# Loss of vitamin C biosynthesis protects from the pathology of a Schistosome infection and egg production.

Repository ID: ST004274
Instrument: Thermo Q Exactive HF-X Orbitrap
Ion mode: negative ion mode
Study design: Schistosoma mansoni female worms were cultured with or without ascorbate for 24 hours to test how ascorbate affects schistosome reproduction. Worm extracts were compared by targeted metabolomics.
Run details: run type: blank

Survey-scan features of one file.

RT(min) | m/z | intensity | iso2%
7.03 | 339.200 | 8.3e4 | -
7.05 | 232.094 | 5.3e5 | -
7.05 | 217.024 | 4.7e5 | -
7.05 | 215.050 | 2.9e5 | -
7.05 | 119.059 | 2.0e5 | -
7.05 | 275.054 | 1.8e5 | -
7.05 | 144.870 | 1.4e5 | -
7.05 | 84.991 | 9.9e4 | -
7.05 | 212.839 | 7.5e4 | -
7.07 | 164.039 | 7.8e5 | -
7.07 | 215.042 | 2.5e5 | -
7.07 | 266.804 | 1.6e5 | -
7.07 | 215.059 | 1.3e5 | -
7.07 | 224.819 | 1.3e5 | -
7.07 | 367.235 | 9.9e4 | -
7.07 | 321.080 | 9.7e4 | -
7.07 | 173.957 | 9.6e4 | -
7.07 | 300.491 | 9.6e4 | -
7.09 | 135.045 | 5.0e5 | -
7.09 | 318.010 | 3.1e5 | -
7.09 | 268.801 | 2.7e5 | -
7.09 | 207.051 | 2.0e5 | -
7.09 | 471.079 | 1.5e5 | -
7.09 | 128.892 | 1.5e5 | -
7.09 | 191.056 | 1.2e5 | -
7.09 | 130.889 | 1.1e5 | -
7.09 | 242.790 | 9.2e4 | -
7.09 | 239.082 | 9.1e4 | -
7.09 | 144.067 | 8.3e4 | -
7.09 | 134.943 | 7.1e4 | -
7.11 | 217.025 | 3.9e5 | -
7.11 | 105.019 | 3.8e5 | -
7.11 | 171.066 | 3.6e5 | -
7.11 | 112.016 | 3.2e5 | -
7.11 | 218.986 | 1.0e5 | -
7.11 | 337.054 | 9.1e4 | -
7.12 | 283.030 | 1.3e6 | -
7.12 | 319.006 | 1.3e6 | -
7.12 | 172.832 | 1.0e6 | -
7.12 | 219.034 | 5.6e5 | -
